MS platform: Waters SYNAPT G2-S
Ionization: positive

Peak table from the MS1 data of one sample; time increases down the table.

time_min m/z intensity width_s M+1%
20.35 319.857 2.1e2 33 -
20.35 297.877 1.8e2 67 -
20.35 244.909 1.8e2 23 -
20.35 415.806 1.7e2 23 -
20.43 313.884 5.3e2 39 -
20.43 309.867 5.2e2 92 -
20.43 172.861 3.2e2 44 -
20.43 381.817 2.8e2 95 -
20.43 368.828 2.7e2 67 -
20.43 385.795 2.4e2 24 -
20.43 264.866 1.9e2 28 -
20.43 364.860 1.7e2 31 -
20.49 290.856 6.7e2 64 29
20.49 309.850 3.4e2 31 -
20.49 405.845 3.4e2 105 -
20.49 310.868 2.6e2 60 -
20.49 296.835 1.6e2 39 -
20.57 396.793 5.1e2 59 -
20.57 136.064 4.6e2 21 -
20.57 439.790 4.3e2 118 -
20.57 386.846 2.9e2 41 -
20.57 320.861 2.8e2 71 -
20.57 380.823 2.3e2 90 -
20.57 319.820 2.2e2 67 -
20.57 418.873 2.0e2 43 -
20.57 335.823 2.0e2 43 -
20.57 331.840 2.0e2 44 -
20.57 489.767 1.7e2 43 -
20.62 348.888 3.8e2 28 -
20.62 287.853 2.9e2 28 -
20.62 447.808 2.8e2 108 -
20.62 315.867 1.9e2 28 -
20.70 318.856 5.7e2 75 -
20.70 255.878 4.7e2 94 -
20.70 357.804 3.4e2 60 -
20.70 418.774 3.3e2 133 -
20.70 453.786 3.3e2 48 -
20.70 422.855 2.8e2 175 -
20.70 546.730 2.0e2 48 -
20.70 302.822 2.0e2 36 -
20.70 389.776 1.8e2 24 -
20.70 376.814 1.8e2 24 -
20.76 246.887 4.9e2 24 -
20.76 257.886 4.3e2 69 -
20.76 314.873 3.9e2 12 -
20.76 332.850 3.6e2 31 -
20.76 273.889 3.0e2 111 -
20.76 302.890 2.6e2 35 -
20.76 501.759 2.4e2 69 -
20.76 456.758 2.3e2 23 -
20.76 311.843 2.0e2 20 -
20.76 480.949 1.7e2 39 -
20.76 325.872 1.3e2 33 -
20.82 285.881 1.2e3 98 -
20.82 201.885 9.0e2 16 -
20.82 150.914 6.5e2 67 -
20.82 313.881 6.3e2 41 -
20.82 181.932 3.5e2 56 -
20.82 281.863 3.2e2 60 -
20.82 206.901 3.2e2 35 -
20.82 439.795 3.1e2 36 -
20.82 419.779 3.0e2 44 -
20.82 245.889 2.6e2 44 -
20.82 177.902 2.6e2 48 -
20.82 251.871 2.3e2 48 -
20.82 441.295 2.3e2 48 -
20.82 417.813 2.2e2 59 -
20.82 596.706 2.1e2 41 -
20.82 284.873 1.9e2 20 -
20.82 186.901 1.9e2 28 -
20.90 339.829 7.1e2 95 -
20.90 379.823 6.9e2 165 -
20.90 402.804 5.3e2 75 -
20.90 280.867 3.9e2 28 -
20.90 325.837 3.4e2 56 -
20.90 332.947 2.9e2 75 -
20.90 411.792 2.7e2 92 -
20.90 241.879 2.6e2 20 -
20.90 400.806 2.5e2 48 -
20.90 394.786 2.2e2 52 -
20.90 428.869 2.1e2 36 -
20.90 547.733 1.7e2 23 -
20.90 361.812 1.7e2 31 -
20.90 200.927 1.5e2 39 -
20.95 369.835 6.4e2 44 -
20.95 334.826 5.8e2 39 -
20.95 257.147 4.4e2 23 -
20.95 247.886 3.9e2 67 -
20.95 245.895 3.7e2 39 -
20.95 235.875 3.7e2 56 -
20.95 286.922 3.3e2 51 -
20.95 213.889 3.0e2 131 -
20.95 219.898 2.9e2 64 -
20.95 386.807 2.7e2 20 -
20.95 341.842 2.5e2 43 -
20.95 314.882 2.4e2 20 -
20.95 209.944 2.3e2 36 -
21.03 262.862 6.9e2 72 -
21.03 409.817 4.0e2 51 -
21.03 370.835 3.8e2 103 -
